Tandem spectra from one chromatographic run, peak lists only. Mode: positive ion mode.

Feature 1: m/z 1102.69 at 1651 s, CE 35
LARGE (over 15%)	1084.67	1083.65	1044.53	891.72	666.37	665.28	648.31	647.36	486.27	485.32

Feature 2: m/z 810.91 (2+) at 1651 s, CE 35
LARGE (over 15%)	1165.64	1164.55	788.07	737.03	736.33	722.61	680.54	679.88	666.08
SMALL (up to 15%)	1065.48

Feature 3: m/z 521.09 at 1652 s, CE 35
LARGE (over 15%)	345.11

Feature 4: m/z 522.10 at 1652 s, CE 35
LARGE (over 15%)	346.12	345.17

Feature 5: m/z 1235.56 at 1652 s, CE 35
LARGE (over 15%)	637.19

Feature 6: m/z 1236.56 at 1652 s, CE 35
LARGE (over 15%)	1181.33	717.47	638.21

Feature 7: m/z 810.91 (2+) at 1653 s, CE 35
LARGE (over 15%)	1164.62	736.66	680.47	679.81
SMALL (up to 15%)	1165.58	1065.47	788.52	787.87	722.60	665.92

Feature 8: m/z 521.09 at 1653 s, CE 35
LARGE (over 15%)	345.12

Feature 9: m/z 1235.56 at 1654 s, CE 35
LARGE (over 15%)	1055.44

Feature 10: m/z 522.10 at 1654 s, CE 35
LARGE (over 15%)	346.12	345.20

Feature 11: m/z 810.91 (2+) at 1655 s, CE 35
LARGE (over 15%)	1164.51	788.16	736.60	680.06
SMALL (up to 15%)	1221.57	1165.57	793.61	737.47	722.70	666.05

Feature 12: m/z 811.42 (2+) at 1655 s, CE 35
LARGE (over 15%)	1164.56	788.49	737.01	736.37	680.50	679.81
SMALL (up to 15%)	1165.59	793.93	722.69	666.15

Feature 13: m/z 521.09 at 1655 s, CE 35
LARGE (over 15%)	345.13

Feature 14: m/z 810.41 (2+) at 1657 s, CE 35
LARGE (over 15%)	1164.56	788.11	736.58	680.10
SMALL (up to 15%)	1165.61	793.29	737.48	722.96	722.30	666.05

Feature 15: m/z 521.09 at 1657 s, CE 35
LARGE (over 15%)	345.14

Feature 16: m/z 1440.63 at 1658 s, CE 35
LARGE (over 15%)	1178.20

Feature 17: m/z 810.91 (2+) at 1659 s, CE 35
LARGE (over 15%)	736.59	680.03
SMALL (up to 15%)	1165.56	1164.49	793.29	788.50	787.80	737.45	722.44	666.14

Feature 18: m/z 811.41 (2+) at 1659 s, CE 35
LARGE (over 15%)	1164.53	788.63	737.03	736.35	680.98	680.18
SMALL (up to 15%)	1165.47	787.90	722.65	666.52

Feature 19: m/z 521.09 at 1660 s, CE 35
LARGE (over 15%)	345.11

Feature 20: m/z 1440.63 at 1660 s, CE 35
LARGE (over 15%)	1396.18

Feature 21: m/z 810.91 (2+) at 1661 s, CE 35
LARGE (over 15%)	1164.53	788.13	736.57	680.50	679.75
SMALL (up to 15%)	1221.52	1165.53	1065.52	737.49	666.08

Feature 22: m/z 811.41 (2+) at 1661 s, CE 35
LARGE (over 15%)	1165.54	1164.58	788.55	737.08	736.34	722.78	680.59	679.87
SMALL (up to 15%)	787.84	666.18

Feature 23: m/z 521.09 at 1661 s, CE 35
LARGE (over 15%)	345.08

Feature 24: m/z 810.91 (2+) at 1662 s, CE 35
LARGE (over 15%)	736.58	680.10
SMALL (up to 15%)	1165.62	1164.54	1065.51	793.16	788.63	787.92	737.45	666.00

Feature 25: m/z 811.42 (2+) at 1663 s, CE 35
LARGE (over 15%)	788.49	737.64	736.80	680.26
SMALL (up to 15%)	1222.52	1165.59	793.84	723.13	681.16	666.24

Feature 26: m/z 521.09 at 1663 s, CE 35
LARGE (over 15%)	345.12

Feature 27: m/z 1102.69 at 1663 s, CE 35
LARGE (over 15%)	1084.70	1083.67	892.50	666.26	665.29	648.24	647.30	486.37	485.34
SMALL (up to 15%)	1044.52

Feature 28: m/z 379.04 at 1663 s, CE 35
LARGE (over 15%)	310.98	309.99

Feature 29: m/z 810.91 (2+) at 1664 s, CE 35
LARGE (over 15%)	1165.48	1164.50	788.65	787.87	736.98	736.33	722.63	680.48	679.80	666.05

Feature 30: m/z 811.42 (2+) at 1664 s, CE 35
LARGE (over 15%)	1165.53	788.34	737.51	736.77	680.26	666.27
SMALL (up to 15%)	1164.51	788.98	723.30	681.05

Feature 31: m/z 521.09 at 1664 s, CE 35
LARGE (over 15%)	345.07

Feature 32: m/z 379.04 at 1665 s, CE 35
LARGE (over 15%)	310.98	310.02

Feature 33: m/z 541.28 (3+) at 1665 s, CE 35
LARGE (over 15%)	736.92
SMALL (up to 15%)	680.36	525.87	509.89	491.64

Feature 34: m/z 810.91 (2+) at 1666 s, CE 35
LARGE (over 15%)	1164.54	787.92	737.03	736.34	722.65	680.50	679.86	666.09
SMALL (up to 15%)	1165.49	788.53

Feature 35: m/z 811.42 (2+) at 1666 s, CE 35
LARGE (over 15%)	1164.57	788.54	737.03	736.32	722.73	680.15
SMALL (up to 15%)	1165.58	787.86	681.03	666.59

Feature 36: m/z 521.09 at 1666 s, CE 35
LARGE (over 15%)	345.10

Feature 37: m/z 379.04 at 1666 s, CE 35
LARGE (over 15%)	311.00	310.01

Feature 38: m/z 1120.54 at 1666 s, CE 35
LARGE (over 15%)	734.49	596.31	489.07	377.22
SMALL (up to 15%)	948.44

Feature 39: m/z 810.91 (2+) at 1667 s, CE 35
LARGE (over 15%)	1164.55	788.08	736.58	680.08
SMALL (up to 15%)	1221.50	1165.56	1065.53	737.46	722.63	665.97

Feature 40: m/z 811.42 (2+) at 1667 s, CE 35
LARGE (over 15%)	788.20	737.53	736.70	680.52	679.83
SMALL (up to 15%)	1165.62	1164.56	793.65	723.11	666.16

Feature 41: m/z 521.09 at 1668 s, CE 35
LARGE (over 15%)	345.12

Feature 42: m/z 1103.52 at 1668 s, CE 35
LARGE (over 15%)	1084.54	1044.44	666.28	665.24	648.31	486.29
SMALL (up to 15%)	893.42	892.24	647.25	485.29

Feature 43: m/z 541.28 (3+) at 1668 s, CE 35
LARGE (over 15%)	737.47	736.84
SMALL (up to 15%)	680.43	525.96	510.01	498.07	491.54

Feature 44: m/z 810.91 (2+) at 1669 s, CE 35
LARGE (over 15%)	1164.55	788.18	737.00	736.36	722.59	680.06	666.03
SMALL (up to 15%)	1221.54	1165.62	793.17

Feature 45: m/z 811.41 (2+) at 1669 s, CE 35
LARGE (over 15%)	1165.60	1164.60	788.22	737.05	736.31	722.70	680.51	679.88
SMALL (up to 15%)	793.26	666.53

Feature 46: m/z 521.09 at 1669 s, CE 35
LARGE (over 15%)	345.13

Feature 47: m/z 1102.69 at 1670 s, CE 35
LARGE (over 15%)	1084.78	1084.06	1044.39	892.45	666.38	665.26	648.44	647.41	486.32	485.33

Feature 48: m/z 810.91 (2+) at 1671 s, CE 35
LARGE (over 15%)	1165.58	1164.53	793.14	788.09	737.02	736.37	680.07	666.05
SMALL (up to 15%)	1221.63	722.50

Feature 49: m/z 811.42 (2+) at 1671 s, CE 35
LARGE (over 15%)	1165.55	788.28	737.48	736.75	680.26	666.14
SMALL (up to 15%)	1164.57	794.10	723.10	681.03

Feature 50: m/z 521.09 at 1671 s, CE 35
LARGE (over 15%)	345.14

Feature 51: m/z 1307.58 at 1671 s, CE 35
LARGE (over 15%)	1290.10	1131.54

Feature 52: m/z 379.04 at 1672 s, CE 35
LARGE (over 15%)	311.03	310.12

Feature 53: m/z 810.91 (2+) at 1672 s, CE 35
LARGE (over 15%)	1165.61	1164.53	1065.52	793.49	788.16	737.07	736.34	722.68	680.09	666.14

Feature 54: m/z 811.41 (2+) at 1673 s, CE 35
LARGE (over 15%)	788.31	737.50	736.71	680.16
SMALL (up to 15%)	1165.53	1164.52	794.08	722.80	681.02	666.25

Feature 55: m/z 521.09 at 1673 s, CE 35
LARGE (over 15%)	345.09

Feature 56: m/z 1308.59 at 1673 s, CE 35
LARGE (over 15%)	1280.92	1028.22	830.24

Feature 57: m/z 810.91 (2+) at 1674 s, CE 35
LARGE (over 15%)	1164.50	736.60	680.10
SMALL (up to 15%)	1165.49	1065.46	788.53	787.86	737.45	722.72	665.83

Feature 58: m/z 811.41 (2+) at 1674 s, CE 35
LARGE (over 15%)	788.51	736.89	680.47
SMALL (up to 15%)	1165.53	1164.57	1066.50	794.19	723.00	679.77	666.29

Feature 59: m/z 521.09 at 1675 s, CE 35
LARGE (over 15%)	345.07

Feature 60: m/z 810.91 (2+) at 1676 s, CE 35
LARGE (over 15%)	1164.50	736.57	722.72	680.51	679.88
SMALL (up to 15%)	1165.53	788.49	787.80	737.46	666.11

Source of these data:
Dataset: Comparison of leaf metabolites among spinach varieties 2
